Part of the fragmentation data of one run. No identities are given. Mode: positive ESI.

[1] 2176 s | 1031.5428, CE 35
328.3120 107
447.0103 87
560.5580 278
610.2874 148
616.3273 108
661.3071 142
692.9423 57
693.9210 127
716.6573 60
756.3378 509
912.6282 329
927.2352 445
948.3458 999
976.1566 353
990.6517 332
997.2209 62
1002.0378 718
1003.5547 109

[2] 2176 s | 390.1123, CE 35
253.9553 100
287.0695 258
297.9015 123
305.2463 87
308.0135 999
328.2775 124
335.0727 167
344.1221 108
347.1872 88
348.1306 110
349.0461 166
354.0934 161
358.7840 102
371.2398 360
372.3275 817
375.0724 227
376.0293 129
381.7108 174

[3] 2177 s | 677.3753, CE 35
351.7016 90
415.2969 75
471.2042 82
475.8829 62
483.0206 62
498.0638 73
528.2123 64
529.9575 74
558.8372 999
573.2590 131
584.1694 172
618.6314 102
620.6086 88
628.7031 189
643.7961 94
659.6339 377
661.2268 97
662.9714 164

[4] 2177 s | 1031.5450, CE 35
455.4663 374
583.5221 105
588.6257 296
655.4620 609
732.4940 423
752.1274 953
835.1431 762
881.7908 281
895.7698 172
898.0558 362
942.3076 999
946.9294 518
965.5968 500
979.5162 130
985.5374 374
997.2114 322
1007.2719 205
1012.1150 164

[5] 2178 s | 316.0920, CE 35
135.0498 41
202.2095 42
242.3033 49
250.2509 128
251.1631 49
261.0361 256
264.8808 39
272.1909 77
273.1444 133
275.1677 69
279.1451 51
280.1609 238
288.1442 152
289.1992 117
297.3489 199
298.3480 999
300.3084 49
301.3034 100

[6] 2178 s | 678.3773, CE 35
261.2873 48
441.9480 49
524.0833 160
529.9864 74
535.3928 115
541.2702 74
542.6523 189
548.3901 139
549.0102 81
558.8786 999
559.5750 413
567.6025 75
573.8720 122
628.9346 50
631.8102 110
634.0654 52
660.1437 134
662.6091 116

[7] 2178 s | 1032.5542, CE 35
443.0722 183
504.3451 220
573.7081 375
649.9409 282
735.4967 839
811.2926 257
825.8088 502
853.1033 207
855.7366 392
953.3250 151
959.9792 152
965.1431 168
970.4025 247
985.8698 183
998.2517 367
1005.3733 999
1017.9304 252
1023.4202 418

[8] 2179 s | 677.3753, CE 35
221.0829 42
358.2245 45
442.0864 39
442.8966 44
461.2474 66
535.3362 40
543.5710 45
558.6865 999
559.5906 41
564.3090 49
573.4112 125
579.1370 97
631.0343 61
647.8380 63
651.3442 41
659.2593 185
662.9053 47
666.4138 75

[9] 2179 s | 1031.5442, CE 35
558.6465 212
561.5447 145
601.6497 193
628.5628 192
800.2355 473
860.7410 329
863.7996 526
868.7390 305
880.9287 384
929.6592 173
946.3511 348
947.7024 355
984.6173 165
992.6455 144
995.4706 272
998.2048 719
1014.7865 999
1018.7428 133

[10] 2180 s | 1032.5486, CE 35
516.2423 360
587.9720 371
617.1830 228
669.4437 153
721.9630 154
809.8391 56
865.9476 134
938.9752 124
982.1785 429
988.4138 131
989.0765 165
1004.6332 173
1012.5144 999

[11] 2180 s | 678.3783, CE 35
304.1506 71
470.1226 119
532.2986 74
535.4324 215
543.2513 151
544.0098 94
548.6755 256
558.9915 999
559.7416 270
567.4730 128
571.6581 99
573.4318 126
574.0790 81
632.0590 201
649.8898 117
660.5806 138
661.6335 114
663.3341 69

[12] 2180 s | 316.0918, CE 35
158.1124 132
212.2363 313
242.1780 293
250.2157 328
254.0538 355
260.8827 999
270.2947 118
272.0213 179
273.2162 166
274.0915 472
275.1035 192
279.0941 107
280.2754 549
284.2661 136
288.2310 533
299.7585 196
301.1473 130
306.3041 155

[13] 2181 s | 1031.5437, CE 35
471.3459 900
513.5667 243
589.1842 798
596.3080 241
667.9586 344
826.0403 498
834.5530 200
839.0135 301
887.4352 206
888.1267 313
938.3506 370
958.2085 362
959.8406 420
968.8887 326
981.9807 253
985.8057 999
1003.7539 585
1004.8263 322

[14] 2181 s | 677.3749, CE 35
293.2433 75
379.0188 116
407.3092 72
433.2399 65
522.1971 71
535.7119 228
548.6728 64
558.7079 999
567.3086 109
582.6289 199
614.6688 63
615.4796 92
624.0716 61
633.0297 74
633.6754 105
645.9373 67
659.2205 306
660.8542 69

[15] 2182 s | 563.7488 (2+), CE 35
341.0103 210
462.3430 524
471.6030 406
475.5386 119
476.5178 284
531.0937 165
532.0901 114
534.1581 999
535.0062 278
536.8745 599
541.5001 191
542.3478 460
542.9592 485
545.2556 301
546.1124 239
549.7931 140
552.5427 155
554.0705 187

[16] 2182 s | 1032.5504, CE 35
337.0411 28
544.9043 73
588.0189 349
608.1725 36
661.8799 139
708.0302 142
721.6241 42
783.1981 72
869.3549 338
925.3978 59
938.6379 234
946.7666 78
954.9949 514
965.2850 136
986.6104 428
989.1708 999
1005.3557 156

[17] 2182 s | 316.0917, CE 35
160.1442 43
177.0676 40
226.8653 44
242.2646 63
250.2312 65
261.0550 231
270.2396 79
272.9255 208
274.2643 40
275.0309 62
279.0646 123
280.2481 172
288.0566 153
289.7765 42
294.9138 62
296.7325 81
298.3334 999
302.7170 35

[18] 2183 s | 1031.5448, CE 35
395.9328 454
441.9510 434
573.1108 352
597.1671 193
635.2664 651
780.4008 173
781.4855 527
804.0126 999
813.9318 905
854.4728 209
862.4807 380
911.5312 424
923.7758 281
939.8052 470
973.1245 727
987.0151 199
998.6268 832
1003.6993 342

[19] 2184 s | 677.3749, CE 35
369.4374 175
414.9595 181
438.0860 245
454.3563 246
497.2495 205
520.8627 186
531.1537 173
535.4653 370
536.2144 369
542.7728 281
548.7449 256
558.7910 999
573.3115 618
633.3464 331
647.5898 176
659.3017 347
661.3401 222
661.9996 174

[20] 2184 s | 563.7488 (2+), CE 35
462.4204 602
471.4742 613
474.9078 110
475.9144 174
476.9246 113
527.2109 114
530.9542 155
534.0416 704
534.8223 361
536.6718 220
537.4146 100
542.8646 999
545.0389 233
546.1935 174
547.0264 272
552.2299 105
706.8067 114
715.0269 121

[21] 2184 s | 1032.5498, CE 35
619.1998 733
663.8952 640
687.4648 550
689.7802 377
707.0673 466
777.2975 747
794.9209 728
827.2996 534
869.8909 918
926.4681 418
929.2980 904
987.5370 642
994.6189 456
998.6377 999
1002.4714 326
1003.1279 786
1007.7024 985
1028.3179 343

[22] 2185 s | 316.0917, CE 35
150.9343 94
176.2201 96
245.7830 95
257.2601 88
260.8663 783
270.1291 136
272.9472 451
273.9521 165
275.1660 83
279.0796 94
288.1778 290
293.8049 103
294.9885 88
297.2467 374
298.2672 999
299.3150 72
300.0785 104
307.9473 60

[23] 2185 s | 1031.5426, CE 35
400.1504 109
589.0781 113
661.8657 130
811.1356 348
816.8434 389
877.9149 341
883.4637 164
939.8890 212
947.8788 148
971.0648 311
985.7126 259
989.1023 156
994.6792 810
997.2015 473
1003.3435 192
1006.0487 164
1014.8540 999
1016.6113 107

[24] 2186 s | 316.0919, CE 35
175.1383 63
212.2640 165
242.2054 88
250.2098 51
251.2813 52
261.0517 304
273.1515 122
275.1971 53
279.0699 77
286.9073 63
289.0567 93
294.2073 72
294.8856 61
297.2038 218
298.3461 999
300.2619 102
301.1884 95
306.7520 65

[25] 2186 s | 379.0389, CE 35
309.9613 335
310.9664 999

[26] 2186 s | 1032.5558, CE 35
584.4216 236
619.9608 465
850.1057 186
862.9021 420
886.9348 370
888.6322 265
899.8829 286
909.8208 999
922.1127 230
937.3351 151
938.5205 885
974.8176 557
975.7501 528
978.6060 466
991.2690 309
1004.5500 238
1012.4727 344
1013.8300 490

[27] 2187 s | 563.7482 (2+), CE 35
462.1212 180
462.7722 136
471.6739 777
474.9551 132
475.6415 154
476.6602 210
517.1448 178
534.0718 999
535.0878 370
536.7776 158
542.4925 549
543.2365 197
545.1102 183
546.0886 186
547.1942 125
552.4382 181
554.2861 199
706.6175 166

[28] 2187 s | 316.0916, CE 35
95.0238 124
201.8752 105
238.1867 89
250.2052 228
254.1453 327
261.1078 999
262.1451 186
272.2754 189
273.1799 560
274.2083 131
279.0016 281
280.3235 402
287.9906 339
291.3073 119
302.2188 95
306.1710 147
306.9042 243
308.1165 168

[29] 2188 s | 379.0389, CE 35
309.9873 353
310.9950 999

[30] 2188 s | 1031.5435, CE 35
544.7731 159
658.2218 71
663.1090 245
686.4120 57
736.2061 72
750.4852 107
771.2935 208
810.9021 95
868.6984 270
869.8556 121
870.8514 47
938.2996 30
941.2202 142
960.0559 64
988.2310 267
989.8442 999
1010.5222 217
1013.3184 589

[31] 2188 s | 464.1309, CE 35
193.1825 96
195.0627 999
208.0721 96
209.0791 315
282.0801 141
301.7721 220
415.8040 127
418.3206 263
420.7920 107
422.9863 899
423.9209 118
433.0275 367
439.2359 185
440.3724 288
441.9092 130
445.5385 588
446.2664 898
455.4480 94

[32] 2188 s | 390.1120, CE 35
134.9691 116
164.1544 170
200.0135 161
296.2786 103
307.9711 999
322.0452 487
330.3031 143
335.8388 114
343.1147 321
344.4053 110
345.6772 170
354.3024 170
362.9965 113
371.1725 331
372.0787 401
374.8875 174
376.1738 130
380.7110 114

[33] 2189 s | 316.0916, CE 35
162.0556 61
212.2538 147
223.2447 50
223.9011 118
253.3130 120
258.0916 74
261.0502 393
269.9993 132
271.9718 122
273.0927 140
274.1151 90
275.0328 84
280.2322 275
287.9949 191
294.1631 75
297.0433 184
298.3705 999
308.7465 104

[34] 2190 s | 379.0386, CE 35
310.1352 484
311.0065 999

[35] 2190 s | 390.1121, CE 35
287.0429 112
298.1133 149
308.1008 999
321.8683 787
326.3183 132
334.9639 157
343.2223 150
344.2637 225
348.8819 155
353.3811 140
354.0631 162
368.2067 123
371.4278 449
372.2875 981
373.8196 150
375.0111 169
378.2046 170
383.6632 121

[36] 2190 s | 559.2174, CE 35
456.5161 95
461.8125 50
465.7880 101
471.7799 999
497.7012 24
503.3731 171
504.1343 34
509.3446 70
537.2215 32
538.2215 23
540.9394 21
543.6459 31
546.4785 103
547.1152 154
547.9050 45
552.5143 34

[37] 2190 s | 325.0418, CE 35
212.0656 50
235.0891 25
268.1688 999
269.2708 134
279.1148 22

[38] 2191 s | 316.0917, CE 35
190.0238 182
202.0999 171
212.1333 245
259.0182 200
261.0324 760
271.1186 282
271.9187 192
273.2442 277
274.0449 228
275.0300 173
279.0063 310
280.2552 490
287.9287 597
289.0630 688
297.3285 715
298.2745 999
300.7458 227
307.6948 179

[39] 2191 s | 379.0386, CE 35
310.0189 327
311.0062 999

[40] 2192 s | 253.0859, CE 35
103.0165 29
151.0860 999
152.1209 27
165.2029 21
178.8497 72
185.2036 47
208.7902 23
225.0700 60
238.0160 145
239.2153 36
251.1074 24

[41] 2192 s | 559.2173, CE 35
456.2946 89
457.0595 24
462.0259 117
462.7132 651
465.7473 89
471.7137 999
472.4329 163
503.5588 155
509.2382 82
510.2225 28
537.6276 59
543.8732 38
546.8021 190
547.4900 105
552.4813 22

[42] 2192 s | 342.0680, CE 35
121.1421 55
135.1811 54
143.1458 25
169.0035 40
210.8243 27
247.1793 58
268.7375 32
273.9786 57
295.0672 33
296.0751 116
296.7931 26
298.2760 154
305.1321 43
323.1970 999
324.2085 164
324.9804 25
326.0114 428
327.0983 75

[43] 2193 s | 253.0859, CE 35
123.1228 24
141.0386 25
151.1208 999
152.1735 59
181.9655 30
185.0652 55
212.0311 39
225.2583 120
238.2375 162
239.1382 57

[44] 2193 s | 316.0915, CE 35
212.1874 76
216.2133 64
250.9310 130
252.0627 269
253.1436 66
254.1315 96
260.9759 428
270.0900 126
271.9719 83
273.2609 126
277.1789 100
279.0461 109
280.2889 451
289.1735 78
298.2554 999
299.0598 71
300.0160 227
308.1518 64

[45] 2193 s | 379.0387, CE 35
310.0006 350
310.9861 999

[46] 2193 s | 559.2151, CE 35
456.4276 68
462.4597 706
463.4192 44
465.6823 89
466.3262 25
471.1650 42
471.8421 999
503.2432 117
503.8579 86
509.4351 81
513.5605 22
537.4051 41
541.0434 30
543.7236 41
546.8080 175
547.4600 90
552.7285 52

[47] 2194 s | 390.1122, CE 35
286.1477 154
286.9799 147
298.1143 193
307.9715 999
321.9412 248
327.0802 184
333.9160 90
336.9136 78
344.3004 156
348.9847 237
358.3949 250
359.1473 100
360.1428 129
372.4340 373
373.1545 96
373.9934 109
375.9575 93
380.9286 116

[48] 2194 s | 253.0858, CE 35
103.0686 24
129.0871 81
151.1319 999
152.1399 75
167.1321 55
185.0977 65
197.0451 40
198.0204 44
211.1300 37
225.1431 108
238.1244 151
239.2406 21

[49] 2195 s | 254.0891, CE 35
103.0754 38
129.1304 92
130.1252 71
151.0653 999
152.0778 825
156.0610 26
183.1555 31
195.0630 55
226.2178 88
238.1251 35
239.0799 168
240.2966 33

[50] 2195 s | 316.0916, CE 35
213.2020 137
221.0167 127
227.0470 128
230.0734 117
253.2212 306
260.2106 409
260.9268 999
269.1317 175
270.1202 363
273.0578 123
273.8423 94
280.2682 646
283.7514 145
287.0948 99
288.0399 100
294.0358 102
297.2374 391
300.1182 213

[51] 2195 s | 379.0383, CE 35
309.9872 328
310.9576 999

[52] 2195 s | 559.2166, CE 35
456.4469 79
462.4550 872
463.4102 31
465.6810 115
466.3759 33
471.7539 999
472.8047 41
502.9299 71
503.7207 149
509.3356 81
510.0425 44
537.5663 60
540.8415 34
543.8292 37
546.2549 42
547.0076 180
547.7443 46
552.4482 49

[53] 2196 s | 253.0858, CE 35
103.1383 22
129.0167 87
151.0231 999
152.0521 76
182.2029 27
185.2150 39
196.9773 41
225.1418 82

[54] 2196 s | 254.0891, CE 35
123.1519 54
129.0758 156
130.8590 42
151.1030 931
152.0120 999
152.9969 88
158.1249 28
169.1182 31
179.9291 28
198.1831 206
213.1510 28
220.0614 50
225.2667 80
226.1628 147
227.2272 96
238.2069 98
239.0984 347
252.1783 26

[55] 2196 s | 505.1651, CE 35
227.1426 31
253.2014 999
283.2366 44
303.0449 48
379.2616 32
406.4983 89
413.2438 82
430.7777 180
431.4406 66
440.8805 37
457.3361 55
460.3134 45
473.1431 107
486.4373 69
487.2908 325
488.8728 355
490.0037 145
490.9326 54

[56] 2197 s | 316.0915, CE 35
164.1285 71
252.1561 78
253.1197 226
254.1325 113
260.8429 405
264.8547 76
270.0380 122
273.0245 122
275.2906 58
279.7076 108
288.1526 103
290.0342 65
290.9795 150
297.2951 217
298.3104 999
302.1333 103
308.1988 117
309.2480 108

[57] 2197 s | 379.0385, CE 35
310.1268 396
311.0281 999

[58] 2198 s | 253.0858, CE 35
105.0360 21
151.0187 999
152.1438 30
171.1518 30
225.1098 111
238.1067 165
239.2621 59

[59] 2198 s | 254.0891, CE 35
123.1377 53
129.0535 144
130.1373 102
150.9789 993
152.1225 999
153.0497 45
167.0284 21
168.1036 22
186.1012 50
197.1466 26
199.2560 31
208.0919 20
225.1020 33
226.1402 187
238.0970 55
239.2100 131
240.1439 137
251.1091 27

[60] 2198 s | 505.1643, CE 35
253.1770 999
378.4156 24
406.3733 22
431.0821 148
433.1429 26
434.0965 25
458.7950 21
461.1531 20
463.8384 21
473.0786 107
485.0022 27
486.3198 54
487.1144 70
488.1757 29
489.1473 117
490.1059 46

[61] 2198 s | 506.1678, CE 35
234.1842 94
253.0915 999
254.1675 666
280.3352 115
342.9648 83
366.3644 80
393.4465 81
423.9084 110
431.1576 137
446.2316 76
451.8654 88
460.8853 185
462.1769 135
474.0368 225
479.1711 88
488.4733 218
489.7475 416
491.0341 354

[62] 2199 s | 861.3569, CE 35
308.1467 179
549.2120 164
579.3040 158
604.1336 187
605.1030 178
609.0541 532
647.1279 140
649.9083 213
734.5626 999
735.1932 510
775.5668 293
801.1860 235
806.5117 156
829.4177 138
830.0195 159
838.2706 140
842.7713 601
844.5784 333

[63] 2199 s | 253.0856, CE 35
129.1226 76
151.0781 999
185.1842 31
197.2404 51
225.2036 73
238.1120 185
239.0638 72

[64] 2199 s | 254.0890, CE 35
78.0611 32
106.0551 31
122.9754 64
124.1129 39
128.9936 45
130.1361 141
151.1714 972
152.0647 999
153.1162 37
168.0965 126
182.0505 59
183.0734 58
186.1750 78
197.1897 78
198.1031 162
226.1715 215
239.0231 410
240.0865 150

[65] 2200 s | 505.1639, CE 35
234.8563 71
253.2693 999
307.0194 125
320.9822 75
323.2258 75
347.8957 94
384.2356 80
411.9220 95
417.9835 81
421.0739 93
431.0209 203
458.4428 169
461.2452 101
476.7449 202
486.5513 145
487.2521 252
489.2066 448
490.0103 160

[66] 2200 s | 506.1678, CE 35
253.1389 999
254.1444 960
309.1206 22
416.3184 20
421.1099 32
441.6716 25
446.0310 28
459.7911 39
461.7376 45
470.6992 21
474.2266 58
485.0330 46
487.1316 37
488.2271 121
489.5188 69
490.3008 73
491.4195 30

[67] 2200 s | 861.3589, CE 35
249.2971 124
514.8729 147
578.0683 148
608.4072 358
609.0365 331
673.6589 270
711.5529 107
734.7783 999
736.9855 107
744.2307 107
746.6002 185
825.2767 247
825.8821 166
829.4827 422
830.3165 135
842.9278 342
843.5900 217
847.9252 177

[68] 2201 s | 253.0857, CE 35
129.1691 128
151.1102 999
155.1674 22
167.1242 30
179.0948 26
185.0844 21
197.1175 24
210.0755 22
225.0751 70
238.1114 162
239.1736 76

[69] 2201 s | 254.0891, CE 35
108.0310 27
123.1507 37
129.0432 39
130.0622 103
151.1669 999
152.1246 611
156.1817 31
167.1060 27
168.0926 38
186.0247 32
198.1830 83
225.2384 47
226.2063 103
233.8428 29
238.1481 45
239.1875 201

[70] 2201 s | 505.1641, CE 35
253.2278 999
309.0880 46
356.3994 54
369.2404 83
389.8106 75
399.1627 81
425.2389 88
431.1464 197
442.0802 68
470.5205 56
473.2582 158
487.4552 162
488.8496 380
489.9892 99
491.0520 147
493.7507 81
496.1269 149
498.7953 51

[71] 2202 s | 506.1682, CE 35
253.1578 999
254.2036 873
473.9841 28
488.3227 32
489.8248 39

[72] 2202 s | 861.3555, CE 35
308.3556 740
374.4447 326
534.9214 623
562.1411 356
580.2133 446
607.6838 449
608.7831 999
609.4427 299
678.8527 171
711.6862 462
734.6465 823
801.2899 485
815.0753 215
816.2399 211
816.9174 249
829.4431 398
833.2283 271
843.3188 479

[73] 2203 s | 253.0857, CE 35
122.9951 27
129.0797 116
151.1544 999
152.1499 90
168.9582 22
179.1529 29
185.1445 35
197.2259 21
225.1735 156
238.1650 170
239.0185 44

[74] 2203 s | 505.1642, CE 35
253.2417 700
261.9255 201
290.9334 173
303.2273 226
343.3165 190
372.0162 126
378.9141 452
406.3985 253
423.2413 207
431.1967 331
444.1684 204
458.8447 250
461.7087 160
473.1734 645
487.0352 424
487.7828 159
488.9659 999
490.9434 323

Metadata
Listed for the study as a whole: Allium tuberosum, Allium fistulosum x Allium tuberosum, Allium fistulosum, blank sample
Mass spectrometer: LTQ-FT (Thermo Fisher Scientific)
This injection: tissue: leaf; organism: Allium fistulosum; cultivar: Nissatonegi
Title: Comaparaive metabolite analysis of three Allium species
